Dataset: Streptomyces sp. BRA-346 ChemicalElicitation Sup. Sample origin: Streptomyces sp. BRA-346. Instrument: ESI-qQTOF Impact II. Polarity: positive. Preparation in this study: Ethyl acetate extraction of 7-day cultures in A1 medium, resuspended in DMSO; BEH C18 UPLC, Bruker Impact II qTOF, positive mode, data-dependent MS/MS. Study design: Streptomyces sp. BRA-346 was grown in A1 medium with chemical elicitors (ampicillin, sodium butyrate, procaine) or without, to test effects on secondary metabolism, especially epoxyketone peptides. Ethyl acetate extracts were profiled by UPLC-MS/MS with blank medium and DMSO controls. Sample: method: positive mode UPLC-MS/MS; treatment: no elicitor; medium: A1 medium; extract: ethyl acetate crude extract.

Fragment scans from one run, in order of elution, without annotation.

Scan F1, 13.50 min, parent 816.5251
mass  Height
70.0653  135
201.1323  41
266.2473  576
294.2419  1000
295.2459  87
308.2569  100
365.2775  250
409.3040  910
410.3049  125
423.3200  110
796.9971  41
797.4997  37
799.5171  44
808.0112  424
808.5131  514
809.0145  182
810.0104  93
810.4951  52

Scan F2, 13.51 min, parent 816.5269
mass  Height
70.0652  89
201.1350  70
266.2475  680
267.2540  66
280.2656  73
294.2419  1000
295.2477  77
308.2562  132
365.2797  224
379.2955  64
409.3044  847
410.3123  104
423.3228  126
796.9996  96
799.0105  60
808.0109  447
808.5117  487
809.0134  167

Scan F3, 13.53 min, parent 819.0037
mass  Height
70.0654  40
201.1343  53
266.2464  70
280.2627  68
294.2424  111
308.2579  138
365.2848  22
379.2965  34
380.2984  14
409.3056  68
410.3111  18
423.3225  81
424.3266  29
797.0032  18
808.0129  41
808.5155  54
809.0142  37
819.0040  1000

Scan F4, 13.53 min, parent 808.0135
mass  Height
70.0656  196
84.0808  33
152.0695  96
201.1352  36
266.2475  222
280.2624  365
281.2701  36
294.2431  297
308.2572  601
309.2670  79
365.2824  74
379.2935  217
380.2985  33
409.3051  538
410.3083  73
423.3217  1000
424.3249  245
808.0113  65

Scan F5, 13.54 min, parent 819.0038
mass  Height
70.0655  27
152.0699  15
201.1347  10
280.2640  97
294.2415  36
308.2589  135
309.2639  19
365.2790  13
379.2968  33
409.3074  36
423.3218  128
424.3272  16
797.0027  11
808.0146  51
808.5200  45
809.0165  29
809.5192  10
819.0044  1000

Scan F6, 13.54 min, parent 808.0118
mass  Height
70.0652  172
152.0713  24
266.2473  118
280.2618  312
281.2657  57
294.2432  99
308.2582  493
309.2611  66
365.2784  49
379.2979  163
380.3015  27
409.3051  179
410.3074  24
423.3204  1000
424.3223  103
488.2824  41
502.2961  26
808.0098  42

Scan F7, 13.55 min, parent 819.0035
mass  Height
70.0655  19
201.1332  16
266.2470  11
280.2622  83
281.2679  12
294.2412  22
308.2582  173
309.2607  9
365.2744  12
379.2957  46
409.3072  11
423.3205  152
424.3228  23
797.5023  10
808.0140  41
808.5192  41
809.0152  37
819.0041  1000

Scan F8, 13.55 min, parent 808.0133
mass  Height
70.0649  134
152.0719  42
266.2469  34
280.2626  355
281.2667  40
294.2424  78
308.2577  495
309.2639  26
365.2807  20
379.2950  150
380.2957  27
409.3053  104
423.3206  1000
424.3241  120
425.3259  23
488.2775  31

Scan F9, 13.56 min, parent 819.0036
mass  Height
70.0648  44
201.1340  13
266.2507  10
280.2631  109
281.2680  11
294.2429  15
308.2574  176
309.2604  17
379.2932  41
423.3196  160
424.3208  27
656.3698  11
797.0026  17
799.5107  10
808.0121  54
808.5128  47
809.0133  33
819.0032  1000

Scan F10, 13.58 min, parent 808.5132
mass  Height
70.0652  242
201.1386  54
266.2456  29
280.2637  317
281.2726  61
294.2405  84
308.2582  546
309.2599  105
379.2965  93
409.3055  54
423.3195  1000
424.3248  198
488.2490  30

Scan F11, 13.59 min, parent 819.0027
mass  Height
70.0646  68
84.0802  77
280.2624  272
281.1505  25
281.2693  45
294.2448  61
308.2576  347
309.2598  61
310.2661  35
379.2982  127
380.2961  34
423.3199  499
424.3271  106
656.3741  27
808.0095  59
808.5110  42
815.0161  49
819.0023  1000

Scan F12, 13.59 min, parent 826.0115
mass  Height
70.0653  154
201.1291  64
280.2635  245
308.2566  797
309.2589  53
379.2941  193
380.3072  69
423.3194  589
815.0204  46
816.0170  45
826.0115  1000
